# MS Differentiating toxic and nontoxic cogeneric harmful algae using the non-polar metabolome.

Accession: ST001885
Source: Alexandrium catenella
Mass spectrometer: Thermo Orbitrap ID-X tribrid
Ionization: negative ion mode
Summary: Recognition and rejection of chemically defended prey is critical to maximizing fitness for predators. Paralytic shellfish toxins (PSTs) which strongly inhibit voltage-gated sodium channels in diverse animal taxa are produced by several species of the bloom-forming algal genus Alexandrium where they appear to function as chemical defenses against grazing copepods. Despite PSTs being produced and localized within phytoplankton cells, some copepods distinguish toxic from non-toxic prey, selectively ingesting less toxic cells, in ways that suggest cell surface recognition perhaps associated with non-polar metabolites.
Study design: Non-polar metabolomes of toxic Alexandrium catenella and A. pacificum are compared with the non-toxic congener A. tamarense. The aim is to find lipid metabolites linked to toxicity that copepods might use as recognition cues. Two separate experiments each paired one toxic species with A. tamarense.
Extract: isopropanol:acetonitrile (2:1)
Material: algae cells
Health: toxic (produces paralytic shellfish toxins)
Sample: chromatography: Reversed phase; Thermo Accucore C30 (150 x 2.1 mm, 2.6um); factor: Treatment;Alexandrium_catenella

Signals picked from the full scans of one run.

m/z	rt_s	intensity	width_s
241.011	430	8.9e4	19
913.657	430	1.7e5	4
437.043	430	9.6e4	10
955.725	432	3.3e5	8
1007.756	433	4.2e5	7
1381.912	433	1.1e5	3
756.672	433	1.0e5	4
1987.499	433	9.5e4	3
158.975	434	4.0e5	4
922.402	434	3.9e5	3
956.728	434	2.1e5	7
971.712	434	8.7e4	5
1033.772	434	8.6e4	8
1465.900	434	3.1e5	4
958.751	434	1.2e5	3
593.082	434	1.0e5	19
1041.720	434	9.0e4	3
965.746	435	1.0e5	8
351.008	436	8.5e4	22
1624.151	437	3.8e5	4
1433.943	438	2.2e5	3
1113.784	438	1.1e5	4
1139.799	439	4.7e5	3
1383.928	440	3.2e5	4
776.434	440	1.1e5	4
1371.056	440	9.8e4	5
1062.820	441	3.4e5	4
316.948	441	9.6e4	16
248.961	442	3.9e5	19
1570.077	443	1.8e5	4
935.756	443	1.7e5	4
1409.944	443	1.3e5	3
1187.851	444	1.6e5	4
1040.799	444	9.7e4	3
1213.867	444	2.5e5	4
231.932	447	1.9e5	6
967.704	447	2.8e5	4
1552.011	448	1.4e5	7
1588.085	449	1.5e5	4
1411.959	450	2.2e5	4
1453.932	451	1.6e5	4
1569.980	451	1.2e5	8
1061.804	451	9.8e4	7
1488.054	452	1.8e5	4
158.975	452	1.5e5	5
1635.167	452	9.7e4	4
880.741	452	8.5e4	3
950.433	453	1.8e5	3
593.082	453	8.5e4	13
385.010	454	9.1e4	11
1598.108	455	1.5e5	4
1399.966	457	1.7e5	4
1435.992	459	1.4e5	4
969.720	459	1.1e5	4
995.735	459	1.9e5	4
1616.116	462	2.3e5	3
1502.069	462	8.5e4	3
1439.990	463	9.1e4	3
995.735	465	3.0e5	6
1021.751	466	1.8e5	6
317.018	466	8.6e4	6
437.043	466	1.3e5	6
401.005	467	8.4e4	8
401.005	472	8.9e4	12
303.057	473	1.0e5	8
921.719	475	3.7e5	5
895.704	475	1.2e5	5
747.609	478	3.6e5	3
259.002	478	1.5e5	121
363.024	478	9.5e4	3
368.999	480	8.5e4	36
1390.008	481	1.2e5	4
593.082	481	8.8e4	7
218.989	481	8.7e4	41
397.889	481	9.5e4	20
384.935	481	9.3e4	7
1227.861	484	1.4e5	4
351.008	488	1.0e5	6
419.032	490	1.3e5	54
1075.798	490	1.0e5	4
174.956	492	1.2e5	102
316.948	492	2.1e5	8
384.935	492	1.0e5	5
452.923	493	9.0e4	4
383.014	494	8.5e4	8
257.052	495	3.0e5	10
359.065	495	1.0e5	21
975.766	496	1.3e5	6
949.751	497	3.6e5	6
923.735	497	8.8e4	4
479.091	500	2.3e5	10
397.889	500	1.2e5	9
351.008	501	8.8e4	13
355.019	501	1.8e5	164
273.017	501	1.0e5	36
452.923	503	1.2e5	5
158.975	504	9.8e4	5
316.948	504	2.9e5	8
384.935	504	1.5e5	5
844.595	504	9.4e4	8
593.082	505	1.1e5	4
875.735	508	2.5e5	5
849.719	510	1.2e5	5
257.052	511	2.8e5	10
351.007	511	8.5e4	4
226.995	512	1.1e5	66
341.004	512	1.7e5	178
308.998	512	1.6e5	157
276.992	514	1.1e5	76
593.082	515	1.1e5	16
1181.877	518	9.3e4	6
435.007	520	9.6e4	79
387.026	521	1.3e5	121
405.017	523	1.7e5	167
551.034	524	1.0e5	69
320.998	524	9.3e4	56
218.989	524	8.6e4	14
401.005	525	9.9e4	15
505.011	526	1.3e5	158
473.005	526	1.2e5	36
449.023	526	9.6e4	66
158.975	527	1.2e5	8
384.935	528	3.0e5	6
452.923	528	2.8e5	4
520.911	528	1.2e5	3
341.145	529	1.2e5	21
242.987	529	1.1e5	59
326.988	529	8.8e4	83
408.992	529	8.8e4	60
397.889	530	1.2e5	6
533.043	530	9.5e4	118
405.071	530	1.4e5	12
451.039	530	1.3e5	27
345.104	531	4.2e5	10
903.766	533	2.4e5	6
300.098	533	1.0e5	8
877.751	534	9.2e4	7
257.052	535	2.9e5	9
241.011	535	1.1e5	101
303.057	535	9.4e4	9
291.008	535	1.5e5	158
300.102	535	9.4e4	11
180.973	536	3.8e5	31
323.013	536	1.5e5	156
337.029	537	1.1e5	110
180.989	537	8.6e4	77
423.007	538	1.7e5	156
351.008	538	9.5e4	4
316.948	539	4.1e5	22
306.919	539	1.2e5	17
384.935	541	4.0e5	18
370.994	541	8.4e4	31
578.868	542	9.0e4	5
238.932	542	8.5e4	17
510.882	543	1.0e5	7
1466.973	543	8.9e4	54
351.008	544	8.7e4	6
356.998	544	8.5e4	6
376.985	544	1.2e5	56
218.989	544	8.6e4	7
351.008	548	8.5e4	4
374.906	550	1.3e5	16
356.998	550	8.6e4	4
452.923	550	4.4e5	17
247.000	550	9.1e4	25
442.894	551	1.3e5	8
283.001	551	9.4e4	143
520.911	552	2.8e5	9
158.975	552	1.7e5	17
268.986	552	1.1e5	80
350.988	552	9.8e4	40
588.897	553	2.0e5	7
578.868	553	1.1e5	6
510.883	553	1.2e5	6
523.002	554	1.1e5	29
401.005	554	1.0e5	50
437.023	555	1.5e5	176
501.036	556	1.0e5	140
565.011	556	1.0e5	82
651.026	556	8.8e4	111
373.010	557	2.1e5	182
487.020	557	1.5e5	173
194.989	557	9.2e4	100
257.052	558	2.1e5	5
905.782	558	8.7e4	4
479.091	558	1.5e5	6
405.071	558	1.4e5	7
437.043	558	1.1e5	7
363.024	558	1.0e5	11
469.030	559	1.6e5	151
344.979	559	8.7e4	35
226.995	559	1.0e5	35
383.014	559	8.5e4	9
519.027	562	1.4e5	136
451.002	562	9.1e4	135
368.999	562	8.8e4	23
517.011	563	8.6e4	90
440.998	564	1.1e5	74
647.014	564	9.6e4	73
1665.958	566	2.1e5	237
218.989	567	1.1e5	23
547.022	567	9.6e4	38
531.027	567	8.4e4	85
455.014	568	1.6e5	160
551.037	568	1.6e5	11
549.018	568	9.1e4	80
365.004	570	8.7e4	131
368.999	570	9.1e4	7
1566.967	572	1.1e5	163
551.037	577	1.3e5	3
465.018	577	1.1e5	133
1765.951	577	1.3e5	183
433.012	577	1.1e5	164
483.009	577	1.0e5	113
529.032	577	8.8e4	8
561.036	579	9.4e4	94
501.000	579	9.3e4	71
551.037	579	1.4e5	3
431.012	580	9.9e4	23
351.008	580	9.1e4	11
368.999	580	9.1e4	13
593.082	580	1.9e5	57
447.028	580	8.9e4	23
351.008	583	9.2e4	8
401.005	583	9.6e4	22
397.010	585	8.8e4	43
226.995	588	8.8e4	48
499.021	588	8.6e4	37
497.025	588	9.2e4	38
551.037	589	1.3e5	10
192.989	590	1.4e5	118
467.014	590	1.1e5	36
403.001	590	9.9e4	36
615.008	590	8.4e4	46
569.022	590	1.2e5	50
415.001	591	9.4e4	63
351.008	592	9.7e4	3
551.037	593	1.2e5	8
391.001	594	1.7e5	150
565.047	594	1.0e5	25
358.994	595	1.4e5	33
332.998	595	1.1e5	145
587.013	598	1.1e5	52
579.027	598	9.8e4	161
368.999	598	9.3e4	12
597.017	598	9.0e4	27
537.018	599	1.2e5	137
715.039	600	9.9e4	106
351.008	602	9.1e4	6
647.052	602	9.8e4	62
665.042	603	9.1e4	55
583.038	604	1.1e5	121
300.992	607	1.1e5	174
401.005	614	8.7e4	24
368.999	618	1.0e5	19
173.435	618	8.5e4	65
173.435	630	8.4e4	21
570.837	633	8.4e4	77
675.046	634	8.4e4	24
623.113	649	9.4e4	99
374.906	654	2.0e5	96
238.932	654	1.1e5	96
581.526	655	8.4e4	21
706.812	657	1.1e5	53
609.098	664	1.1e5	16
659.071	665	1.1e5	77
595.082	668	8.8e4	71
636.827	671	1.4e5	88
173.435	671	9.1e4	33
648.853	673	1.2e5	76
442.894	676	3.0e5	101
568.839	676	1.3e5	91
510.882	680	3.3e5	90
784.828	682	1.1e5	42
704.815	687	1.6e5	85
397.010	687	8.4e4	24
772.802	687	1.4e5	63
643.059	687	8.4e4	24
714.844	689	3.4e5	85
638.824	690	9.8e4	56
580.865	691	1.2e5	67
578.868	692	3.8e5	87
645.056	692	1.1e5	48
444.891	692	1.3e5	73
306.919	693	1.8e5	98
1054.781	693	9.0e4	16
631.040	695	9.0e4	105
840.790	696	1.1e5	68
716.841	696	1.2e5	72
657.075	696	8.6e4	65
500.853	697	1.3e5	79
625.110	697	9.2e4	89
512.879	697	1.2e5	82
774.799	698	1.3e5	27
908.778	698	9.5e4	21
646.856	698	3.7e5	89
782.831	701	3.0e5	68
850.819	701	2.6e5	46
918.806	701	1.7e5	42
986.794	701	1.2e5	23
685.864	702	9.4e4	10
855.833	702	8.6e4	6
423.007	703	1.5e5	11
844.594	703	1.4e5	4
387.026	703	1.4e5	9
417.017	703	1.3e5	6
519.027	703	1.2e5	8
218.989	703	1.2e5	11
633.036	703	1.1e5	6
501.036	703	1.0e5	7
565.011	703	1.0e5	9
715.039	703	9.6e4	10
262.995	703	9.6e4	4
747.045	703	9.3e4	4
331.002	703	8.6e4	6
533.006	703	8.4e4	9
719.858	703	1.3e5	4
192.989	703	1.2e5	17
451.039	703	1.2e5	6
889.827	703	1.0e5	6
821.840	703	1.0e5	7
753.852	703	9.9e4	6
515.016	703	9.7e4	7
923.821	703	9.7e4	6
318.982	703	9.1e4	12
433.012	703	9.0e4	7
242.987	703	9.0e4	8
651.026	703	8.7e4	5
991.808	703	8.5e4	6
996.823	704	4.2e5	7
373.010	704	1.9e5	12
1030.816	704	1.5e5	4
793.863	704	1.5e5	8
358.994	704	1.1e5	10
254.987	704	9.2e4	9
740.846	704	8.9e4	9
248.996	704	8.5e4	8
1064.810	704	3.0e5	7
1200.785	704	2.1e5	5
405.017	704	1.8e5	9
250.995	704	1.3e5	11
204.989	704	1.2e5	9
505.011	704	1.1e5	7
419.032	704	1.1e5	9
368.999	704	9.5e4	10
483.045	704	9.1e4	7
672.859	704	8.7e4	8
299.099	705	3.1e5	8
323.013	705	1.4e5	12
194.989	705	1.0e5	13
622.891	705	1.0e5	7
401.005	705	9.9e4	8
758.866	706	2.7e5	6
826.854	706	2.6e5	4
1132.798	706	2.5e5	6
894.841	706	2.1e5	5
690.879	706	2.1e5	6
355.019	706	1.7e5	11
291.008	706	1.6e5	12
1268.773	706	1.4e5	6
861.851	706	1.4e5	7
1098.804	706	1.2e5	6
1166.792	706	9.9e4	4
337.029	706	9.9e4	10
1302.767	706	9.3e4	4
963.331	706	8.6e4	3
962.829	706	1.7e5	6
259.002	706	1.5e5	12
345.104	706	1.3e5	9
276.992	706	1.2e5	11
180.973	707	2.8e5	8
405.071	707	9.3e4	5
226.995	707	1.3e5	13
241.011	707	9.5e4	12
479.090	707	9.5e4	6
798.816	709	9.5e4	3
594.854	710	1.2e5	3
458.880	710	1.0e5	5
254.917	710	9.6e4	7
322.904	710	9.4e4	6
662.841	710	9.3e4	3
390.892	710	9.2e4	6
866.804	710	8.4e4	3
526.868	711	9.9e4	4
159.975	711	1.2e5	7
844.595	712	1.3e5	2
